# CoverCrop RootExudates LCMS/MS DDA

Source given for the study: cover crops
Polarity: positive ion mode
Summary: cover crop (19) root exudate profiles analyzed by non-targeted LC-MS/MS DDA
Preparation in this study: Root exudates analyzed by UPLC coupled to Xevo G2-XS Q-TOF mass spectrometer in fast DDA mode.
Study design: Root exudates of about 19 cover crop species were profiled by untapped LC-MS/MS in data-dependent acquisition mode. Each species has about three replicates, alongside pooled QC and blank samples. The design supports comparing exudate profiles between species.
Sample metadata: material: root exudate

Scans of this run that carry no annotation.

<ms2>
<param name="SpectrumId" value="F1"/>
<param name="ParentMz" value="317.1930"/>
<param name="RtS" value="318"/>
<x>153.067 235.147 135.056 217.141 217.131 236.165 219.151 218.147 300.232 236.151 189.091 162.129 236.174 154.074 135.080 236.140 136.059</x>
<intensity>100 67 56 18 18 11 10 9 8 8 5 5 5 5 4 4 4</intensity>
</ms2>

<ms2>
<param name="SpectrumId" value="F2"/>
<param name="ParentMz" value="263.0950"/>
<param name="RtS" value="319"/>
<x>133.100 163.119 119.091 143.089 123.081 134.096 109.065 107.085 157.096 133.113 135.107 123.093 165.139 124.075 94.069 91.055 137.096 145.108 159.123 178.094 136.087 117.066 156.095 159.085 190.076 200.110 217.159 136.098</x>
<intensity>100 80 68 57 51 49 44 43 40 40 37 37 37 34 33 33 33 32 32 32 32 30 29 28 28 28 28 28</intensity>
</ms2>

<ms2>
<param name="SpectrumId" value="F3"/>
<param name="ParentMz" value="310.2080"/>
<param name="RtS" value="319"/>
<x>292.228 293.231 264.234 192.139 274.218</x>
<intensity>100 15 11 5 4</intensity>
</ms2>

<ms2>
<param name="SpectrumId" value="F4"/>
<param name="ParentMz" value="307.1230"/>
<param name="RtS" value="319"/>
<x>290.213 261.149 219.136 289.237 207.147 207.157 289.223 262.218 225.160 272.202 289.149 261.135 119.084 112.112 245.153 136.090 289.207 109.075 261.162 123.080 207.165 122.063 289.138 135.087</x>
<intensity>100 23 16 14 9 9 8 8 7 7 7 6 6 5 5 5 5 5 5 4 4 4 4 4</intensity>
</ms2>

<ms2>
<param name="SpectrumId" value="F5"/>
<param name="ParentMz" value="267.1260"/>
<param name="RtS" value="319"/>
<x>252.127 225.116 119.087 240.141 253.131 123.090 239.138 123.079 137.099 150.092 93.069 126.059 227.139 136.075 169.077 131.091 213.141 112.112 151.083 253.120 207.094 185.128 222.153 139.116 161.075 167.088 224.109 251.124</x>
<intensity>100 34 24 22 15 10 9 8 8 7 6 6 6 6 6 5 5 5 5 5 5 5 5 4 4 4 4 4</intensity>
</ms2>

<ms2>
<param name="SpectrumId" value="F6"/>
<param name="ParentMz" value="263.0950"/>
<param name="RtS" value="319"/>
<x>109.067 175.156 95.091 147.114 91.055 150.057 134.096 123.081 141.073 81.074 164.115 143.082 117.071 131.077 151.114 172.096 180.916 129.072 245.165 246.181 175.111 176.119 133.098 109.076 150.093 218.126 247.194 159.118</x>
<intensity>100 98 68 68 60 55 51 50 44 43 42 40 39 39 38 38 38 37 37 37 34 34 34 34 33 33 33 32</intensity>
</ms2>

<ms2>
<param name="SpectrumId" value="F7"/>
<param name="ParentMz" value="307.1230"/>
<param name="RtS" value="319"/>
<x>290.214 289.230 261.148 207.156 219.134 289.144 262.218 149.102 290.242 150.093 272.207 123.082 190.122 225.170 245.152 207.067 133.112 111.084 290.258 109.106 219.145 261.176 105.070 226.163 123.090 96.082 225.158 100.115</x>
<intensity>100 56 25 23 21 19 15 15 11 11 10 9 9 9 9 8 8 8 8 7 7 7 7 7 7 7 7 7</intensity>
</ms2>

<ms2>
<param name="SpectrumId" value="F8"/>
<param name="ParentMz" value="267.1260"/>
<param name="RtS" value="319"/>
<x>252.127 225.113 240.137 252.140 136.076 225.132 182.105 193.088 224.149 210.093 196.122 123.054 145.104 120.081 123.092 123.123 226.125 123.085 180.091 139.075 179.087 170.104 79.057 95.091 253.115 119.084 109.104 95.085</x>
<intensity>100 61 38 26 24 18 17 14 12 12 11 11 11 10 10 10 9 9 9 9 9 8 8 8 8 8 8 8</intensity>
</ms2>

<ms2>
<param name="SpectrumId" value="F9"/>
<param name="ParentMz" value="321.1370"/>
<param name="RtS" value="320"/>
<x>193.085 303.156 303.168 263.124 239.174 303.258 112.117 304.225 276.232 194.153 221.179 138.088 221.169 221.112 304.262 194.086 107.090 134.096 175.118 304.166 109.103 147.078 176.070 92.063 205.088 145.108 135.088 123.086</x>
<intensity>100 89 29 25 14 12 10 10 9 9 9 8 8 8 8 8 8 7 7 7 7 6 6 6 6 6 6 6</intensity>
</ms2>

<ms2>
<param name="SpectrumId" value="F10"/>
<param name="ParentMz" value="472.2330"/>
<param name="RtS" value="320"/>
<x>454.268 454.314 455.213 455.274 112.111 123.080</x>
<intensity>100 93 90 83 83 72</intensity>
</ms2>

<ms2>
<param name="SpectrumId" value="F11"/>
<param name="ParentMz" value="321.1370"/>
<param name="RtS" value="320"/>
<x>193.086 303.157 263.125 239.171 138.089 303.241 222.165 304.160 221.113 111.080 105.070 155.081 177.135 135.082 119.083 122.093 221.159 235.107 123.088 289.224 119.094 194.079 163.122 264.134 83.091 222.147 210.115 123.081</x>
<intensity>100 90 31 23 19 18 18 16 14 13 12 12 12 11 11 11 11 10 10 9 9 9 9 9 9 8 8 8</intensity>
</ms2>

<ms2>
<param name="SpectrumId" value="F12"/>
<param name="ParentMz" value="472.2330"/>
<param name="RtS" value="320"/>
<x>112.111 109.067 454.289</x>
<intensity>100 42 42</intensity>
</ms2>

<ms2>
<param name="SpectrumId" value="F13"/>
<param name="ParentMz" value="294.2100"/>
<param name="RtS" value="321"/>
<x>125.061 183.139 212.165 195.140 149.133 165.129 137.133 167.142 95.085 166.159 121.100 111.045 123.084 167.150 107.084 151.151 109.100 109.107 112.118 107.090 121.108 194.153 125.100 112.109 177.127 138.137 93.071 111.085</x>
<intensity>100 89 85 73 37 34 34 27 20 19 14 13 13 13 12 11 10 10 9 9 9 9 8 8 8 7 7 6</intensity>
</ms2>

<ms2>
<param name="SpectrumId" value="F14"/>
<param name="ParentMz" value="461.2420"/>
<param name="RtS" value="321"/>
<x>175.074 444.266 112.115 133.090 175.083 129.069 444.322 89.061 293.216 418.307 252.105 165.136 114.097 443.272 399.275 329.179 308.154 123.086 274.190 301.070 212.130 191.118 374.190 123.079 258.183 389.280 174.044 386.214</x>
<intensity>100 46 31 30 27 25 23 18 14 14 13 12 11 10 10 10 10 9 9 9 9 9 9 9 8 8 8 8</intensity>
</ms2>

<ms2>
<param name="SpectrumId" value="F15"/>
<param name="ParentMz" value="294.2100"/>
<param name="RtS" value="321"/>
<x>183.139 125.061 212.165 195.138 137.133 165.130 149.133 167.145 195.147 109.101 107.086 121.104 95.084 111.046 213.169 166.159 151.150 112.111 123.081 196.143 95.090 83.086 184.142 135.081 121.098 150.140 125.095 111.085</x>
<intensity>100 90 86 70 43 42 41 41 20 20 19 14 13 11 11 11 10 10 10 9 9 8 8 7 7 7 7 7</intensity>
</ms2>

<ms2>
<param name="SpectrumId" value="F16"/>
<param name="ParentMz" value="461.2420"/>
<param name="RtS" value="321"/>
<x>175.071 129.069 444.281 116.033 444.308 123.081 112.116 158.046 112.110 284.699 443.294 251.156 443.266 176.077 401.251 177.101 110.092 89.060 444.245 177.111 101.116 133.086 177.091 153.100 415.249 135.097 251.218 135.081</x>
<intensity>100 21 21 18 15 14 13 13 12 10 10 9 9 8 8 8 8 8 8 7 7 7 7 6 6 6 6 6</intensity>
</ms2>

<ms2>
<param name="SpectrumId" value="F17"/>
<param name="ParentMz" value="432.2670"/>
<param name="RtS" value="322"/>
<x>146.081 128.071 246.171 414.266</x>
<intensity>100 24 10 5</intensity>
</ms2>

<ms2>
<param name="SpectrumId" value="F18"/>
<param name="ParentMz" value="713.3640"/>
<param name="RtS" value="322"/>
<x>265.119 532.302 120.083 268.193 146.061 533.307 713.362 514.296 446.196 222.187 240.198 266.123 247.106</x>
<intensity>100 67 24 24 23 20 20 14 10 9 8 7 5</intensity>
</ms2>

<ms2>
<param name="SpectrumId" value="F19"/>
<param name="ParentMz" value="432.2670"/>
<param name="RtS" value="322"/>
<x>146.081 128.071 432.261 318.192 246.168 246.178</x>
<intensity>100 26 6 5 5 4</intensity>
</ms2>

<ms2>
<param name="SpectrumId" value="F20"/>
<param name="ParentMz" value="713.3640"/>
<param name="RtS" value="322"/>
<x>265.121 532.304 713.357 268.190 120.082 533.307 146.062 446.199 240.195 514.289 222.183 266.128</x>
<intensity>100 68 33 21 19 16 16 9 7 7 6 5</intensity>
</ms2>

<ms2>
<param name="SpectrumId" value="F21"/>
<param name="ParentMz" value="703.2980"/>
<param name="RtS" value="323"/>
<x>206.118 203.083 178.125 408.195 133.062 207.121 296.128 366.147 146.059 321.124 543.264</x>
<intensity>100 35 24 21 16 12 6 6 5 5 4</intensity>
</ms2>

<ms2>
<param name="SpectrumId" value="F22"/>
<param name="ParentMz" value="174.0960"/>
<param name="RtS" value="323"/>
<x>158.097 159.105 91.055 144.082 142.078 119.087 117.071 133.101 131.084 115.055 145.066 160.095 141.077 129.072 142.087 116.062 158.109 133.109 143.083 141.068 105.069 128.068 103.058 105.073 115.062 157.101 131.051 159.082</x>
<intensity>100 84 67 49 49 45 35 32 31 28 27 20 20 17 16 14 14 12 11 11 10 10 10 9 9 8 8 8</intensity>
</ms2>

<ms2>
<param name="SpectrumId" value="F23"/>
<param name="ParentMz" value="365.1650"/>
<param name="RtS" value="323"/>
<x>277.180 221.116 112.112 347.185 237.111 307.155 347.271 283.147 222.125 305.140 348.254 348.194 347.157 278.182 133.072 259.176 113.119 348.220 283.157 123.076 153.060 259.162 277.140 125.106 181.129 125.096 181.084 133.104</x>
<intensity>100 85 73 62 35 31 28 27 22 17 17 16 16 16 14 13 13 13 12 12 12 11 11 11 11 11 11 11</intensity>
</ms2>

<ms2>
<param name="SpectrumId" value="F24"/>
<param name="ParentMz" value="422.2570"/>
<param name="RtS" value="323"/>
<x>405.269 112.113 404.259 405.191 404.283 135.083 130.050 340.233 295.154 265.139 404.243 148.122 123.081 126.133 405.227 405.242 335.186 341.160 365.197 365.154 340.218 265.230 95.090 322.212 125.107 265.188 361.197 201.135</x>
<intensity>100 100 70 68 68 57 52 52 50 47 46 46 44 42 39 39 38 37 37 37 37 33 32 32 32 32 32 32</intensity>
</ms2>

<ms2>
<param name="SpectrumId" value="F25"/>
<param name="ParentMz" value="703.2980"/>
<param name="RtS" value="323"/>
<x>206.119 203.082 178.124 408.195 133.062 366.144 146.062 207.121 321.125</x>
<intensity>100 35 32 17 15 10 9 9 5</intensity>
</ms2>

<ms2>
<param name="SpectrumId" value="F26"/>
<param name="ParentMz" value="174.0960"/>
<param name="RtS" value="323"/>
<x>158.097 159.105 91.054 119.086 142.079 133.102 115.055 117.070 144.079 131.086 105.069 129.068 141.071 144.088 103.055 143.080 116.059 145.063 157.105 116.067 128.063 131.049 127.053 104.067 117.064 160.096 145.074 160.106</x>
<intensity>100 86 52 44 42 29 23 23 22 21 19 15 14 13 9 9 9 9 8 8 7 7 7 7 6 6 6 5</intensity>
</ms2>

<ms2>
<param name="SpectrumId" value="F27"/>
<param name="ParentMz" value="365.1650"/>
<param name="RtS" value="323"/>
<x>221.117 347.185 112.114 277.178 348.190 305.141 283.155 259.166 307.153 237.111 237.126 348.264 173.105 347.263 177.131 83.092 119.089 283.173 135.084 307.166 277.191 248.099 162.131 123.080 222.124 136.075 133.066 105.038</x>
<intensity>100 94 93 73 34 31 30 27 26 26 25 25 24 24 19 18 17 17 17 17 16 16 15 15 14 14 14 14</intensity>
</ms2>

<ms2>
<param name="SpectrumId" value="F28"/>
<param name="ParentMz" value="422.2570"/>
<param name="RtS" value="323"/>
<x>112.111 365.193 123.081 405.231 184.137 404.273 121.101 405.286 365.166 405.188 109.064 405.333 335.185 405.270 293.189 404.286 237.110 386.280 113.120 275.208 294.146 104.112 357.178 264.124 340.223 349.279 362.271 225.141</x>
<intensity>100 55 41 41 41 38 34 34 31 25 25 25 24 23 23 22 22 21 21 21 19 19 19 19 18 18 18 17</intensity>
</ms2>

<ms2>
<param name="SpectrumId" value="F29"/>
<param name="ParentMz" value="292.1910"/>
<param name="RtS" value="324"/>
<x>274.217 246.221 275.222</x>
<intensity>100 18 16</intensity>
</ms2>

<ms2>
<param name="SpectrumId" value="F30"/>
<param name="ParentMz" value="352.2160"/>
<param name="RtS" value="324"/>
<x>112.113 183.102 123.084 334.248 123.077 137.100 121.101 169.085 335.177 105.080 253.118 301.680 233.164 253.157 165.098 334.231 335.225 294.134 212.107 121.108 151.097 195.106 188.120 182.156 335.241 100.116 179.109 181.129</x>
<intensity>100 20 16 14 13 9 9 8 8 7 7 7 6 6 6 6 6 5 5 5 5 5 5 5 5 5 5 5</intensity>
</ms2>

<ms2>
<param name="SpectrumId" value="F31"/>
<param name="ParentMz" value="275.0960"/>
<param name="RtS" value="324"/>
<x>194.117 122.097 257.204 105.070 131.084 107.085 134.095 187.124 135.101 133.054 121.100 212.130 199.113 148.122 149.105 172.124 205.091 122.071 121.086 117.077 148.112 91.052 91.059 69.074 94.067 147.117 212.109 148.073</x>
<intensity>100 59 51 43 42 41 33 31 31 30 30 28 28 28 28 27 27 26 26 24 24 24 23 21 21 21 21 19</intensity>
</ms2>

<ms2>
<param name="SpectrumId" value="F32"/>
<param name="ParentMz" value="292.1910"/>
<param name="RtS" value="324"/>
<x>274.217 275.222 246.222 149.123</x>
<intensity>100 18 16 6</intensity>
</ms2>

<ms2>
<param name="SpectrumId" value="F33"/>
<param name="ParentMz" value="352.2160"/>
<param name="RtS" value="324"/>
<x>112.113 123.083 137.100 352.213 335.197 334.235 293.138 183.103 334.257 177.094 252.139 236.131 121.107 123.088 187.118 334.276 166.126 279.151 212.108 175.112 219.150 293.180 335.227 153.096 275.065 167.105 97.065 163.129</x>
<intensity>100 14 13 12 12 10 10 10 8 7 7 7 7 6 6 6 6 5 5 5 5 5 5 5 4 4 4 4</intensity>
</ms2>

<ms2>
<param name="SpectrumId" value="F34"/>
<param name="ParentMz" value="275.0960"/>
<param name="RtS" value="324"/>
<x>194.114 121.088 194.122 148.111 145.106 178.145 134.100 119.088 91.054 107.085 107.091 95.089 149.104 163.110 202.151 171.121 258.226 133.100 216.170 187.115 173.101 176.111 121.104 193.132 122.101 159.114 258.196 258.216</x>
<intensity>100 80 53 52 46 43 40 40 38 34 34 33 32 31 31 30 30 29 28 28 27 27 27 27 26 26 26 26</intensity>
</ms2>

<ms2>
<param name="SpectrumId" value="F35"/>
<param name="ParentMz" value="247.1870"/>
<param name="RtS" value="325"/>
<x>83.061 165.139 166.088 166.141 148.077</x>
<intensity>100 92 7 5 4</intensity>
</ms2>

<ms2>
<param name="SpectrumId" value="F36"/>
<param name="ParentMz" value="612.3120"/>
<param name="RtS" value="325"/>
<x>222.186 182.081 268.191 431.255 240.198 413.243 250.183 223.191 345.147 118.086 164.073 151.113 432.256 165.054 414.251 133.100 72.081 241.201 269.196 263.141 169.127 432.272</x>
<intensity>100 86 60 43 41 24 16 13 13 12 12 10 7 7 7 7 5 5 5 5 4 4</intensity>
</ms2>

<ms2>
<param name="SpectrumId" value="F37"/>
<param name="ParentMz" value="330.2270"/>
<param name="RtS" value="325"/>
<x>155.110 248.171 109.102 249.159 248.156 312.251 144.139 148.119 159.113 295.253 173.118 272.205 161.084 119.088 249.175 123.079 231.150 83.092 128.107 294.250 112.114 136.114 137.095 229.133 171.120 229.188 135.081 270.181</x>
<intensity>100 62 51 42 32 28 28 26 23 23 22 21 21 20 20 19 18 18 17 17 17 16 16 16 16 15 15 14</intensity>
</ms2>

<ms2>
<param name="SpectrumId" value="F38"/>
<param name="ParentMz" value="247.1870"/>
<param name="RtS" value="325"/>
<x>83.061 165.139 166.088 148.076 166.142</x>
<intensity>100 87 12 7 6</intensity>
</ms2>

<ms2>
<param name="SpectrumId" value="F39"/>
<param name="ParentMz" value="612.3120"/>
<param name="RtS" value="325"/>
<x>222.186 182.082 268.191 240.196 431.255 413.245 250.182 118.088 432.260 345.145 165.056 223.190 164.071 133.103 263.144 151.112 414.248 183.086 72.080 169.123 118.082</x>
<intensity>100 92 55 47 44 33 19 17 13 10 10 10 9 9 7 6 6 6 5 5 4</intensity>
</ms2>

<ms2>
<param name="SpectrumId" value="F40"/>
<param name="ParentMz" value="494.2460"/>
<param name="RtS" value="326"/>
<x>477.316</x>
<intensity>100</intensity>
</ms2>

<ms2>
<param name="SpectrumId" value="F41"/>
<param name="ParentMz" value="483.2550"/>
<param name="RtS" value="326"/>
<x>483.258 133.085 112.113 466.264 144.078 466.294 465.241 466.319 465.287 89.059 393.214 466.244 169.102 448.333 133.096 448.305 270.174 165.140 465.321 432.195 375.215 466.212 226.164 465.202 97.064 122.067 212.080 372.221</x>
<intensity>100 21 18 13 13 10 9 9 8 7 7 7 7 6 6 6 6 6 6 6 5 5 5 5 5 5 5 5</intensity>
</ms2>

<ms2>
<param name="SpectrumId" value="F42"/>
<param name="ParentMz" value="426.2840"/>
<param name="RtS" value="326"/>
<x>112.113 210.152 123.079 144.088 209.162 100.113 147.118 409.215 409.314 182.152 107.086 408.236 144.067 326.282 332.265 114.089 277.216 275.217 408.266 229.105 229.097 119.088 121.105 390.290 420.797 408.295 409.258 205.176</x>
<intensity>100 59 56 54 38 35 34 34 32 26 26 25 24 23 23 23 22 22 22 21 19 18 18 18 18 18 18 17</intensity>
</ms2>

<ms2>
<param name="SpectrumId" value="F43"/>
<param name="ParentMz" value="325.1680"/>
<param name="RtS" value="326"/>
<x>139.072 197.119 95.087 112.119 290.216 112.112 109.104 289.230 95.092 155.107 97.064 325.170 307.191 206.156 290.235 121.102 243.119 193.089 153.054 137.095 289.189 110.068 93.077 135.083 262.222 307.262 139.109 197.089</x>
<intensity>100 72 66 35 31 30 28 26 23 23 22 21 21 20 17 15 15 15 13 13 13 12 11 11 11 11 10 10</intensity>
</ms2>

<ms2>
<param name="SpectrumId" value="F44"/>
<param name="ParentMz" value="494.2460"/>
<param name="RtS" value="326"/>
<x>112.111</x>
<intensity>100</intensity>
</ms2>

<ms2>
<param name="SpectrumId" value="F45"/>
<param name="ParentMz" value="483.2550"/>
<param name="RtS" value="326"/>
<x>483.252 112.116 177.117 144.076 133.083 89.058 241.156 89.065 133.092 361.242 466.323 123.084 438.224 114.095 421.267 372.197 230.151 322.258 466.290 373.285 99.045 166.084 466.351 479.263 121.093 466.255 109.101 268.229</x>
<intensity>100 21 19 18 15 14 11 10 9 9 8 7 7 7 7 7 7 6 6 6 6 6 6 6 6 6 6 5</intensity>
</ms2>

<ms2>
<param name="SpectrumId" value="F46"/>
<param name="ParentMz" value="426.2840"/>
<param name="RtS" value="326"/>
<x>112.113 123.081 210.156 409.276 147.120 408.268 100.112 114.090 121.100 141.125 144.076 173.072 409.243 319.208 408.214 107.091 319.698 109.066 276.203 176.151 354.269 409.311 409.222 209.176 227.167 298.165 137.094 326.286</x>
<intensity>100 75 58 38 36 36 29 28 27 27 27 27 25 24 23 22 22 21 20 20 19 19 19 18 18 18 17 17</intensity>
</ms2>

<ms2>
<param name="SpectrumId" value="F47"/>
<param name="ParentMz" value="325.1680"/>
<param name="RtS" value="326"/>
<x>197.119 139.074 95.087 289.229 112.115 325.167 307.190 155.108 307.241 97.063 95.094 109.107 307.199 121.103 95.066 109.101 110.072 237.162 126.127 155.069 79.055 225.095 269.153 123.081 101.060 140.139 208.174 251.128</x>
<intensity>100 72 39 34 33 31 30 27 25 21 20 19 17 16 14 13 12 12 11 11 11 11 11 11 10 10 10 10</intensity>
</ms2>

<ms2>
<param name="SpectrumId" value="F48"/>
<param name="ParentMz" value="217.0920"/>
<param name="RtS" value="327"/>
<x>123.080 202.099 108.058 107.054 123.088 121.026 121.034 95.088 107.048 121.066 79.056 105.071 159.084 165.071 142.078 91.054 77.039 128.063 185.094 141.073 131.087 202.112 117.073 175.108 156.100 143.087 135.055 67.053</x>
<intensity>100 66 57 48 38 33 32 27 27 18 17 15 14 12 12 11 11 11 11 10 10 10 9 9 9 8 8 8</intensity>
</ms2>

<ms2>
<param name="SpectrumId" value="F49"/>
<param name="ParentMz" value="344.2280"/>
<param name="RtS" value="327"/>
<x>262.180 113.059 232.208 150.130 262.193 230.195 134.096 263.195 263.178 201.128 327.230 187.113 216.178 148.115 121.095 262.145 245.123 246.147 107.080 173.101 216.167 264.162 83.083 246.119 94.067 244.180 124.079 261.166</x>
<intensity>100 45 30 27 22 15 14 14 12 10 10 9 8 8 8 7 7 7 6 6 6 6 6 5 5 5 5 5</intensity>
</ms2>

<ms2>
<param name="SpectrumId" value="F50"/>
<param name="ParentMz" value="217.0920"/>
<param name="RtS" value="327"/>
<x>123.082 202.102 108.057 121.030 107.052 105.071 95.086 121.065 93.035 185.099 157.101 169.073 187.078 91.054 135.082 79.055 201.092 103.055 119.084 159.081 145.066 141.077 107.085 133.101 160.111 143.084 201.102 135.053</x>
<intensity>100 71 68 65 54 44 34 29 13 11 11 10 10 10 10 10 9 9 9 9 8 8 8 7 7 7 7 7</intensity>
</ms2>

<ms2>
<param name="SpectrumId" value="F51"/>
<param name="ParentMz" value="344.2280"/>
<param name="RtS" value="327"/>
<x>262.181 113.060 232.208 344.226 113.067 263.177 134.097 230.193 263.140 150.132 262.148 216.179 231.202 263.190 134.105 246.148 290.688 114.061 218.091 273.171 286.100</x>
<intensity>100 31 18 16 14 12 10 8 8 7 7 7 6 6 5 5 4 4 4 4 4</intensity>
</ms2>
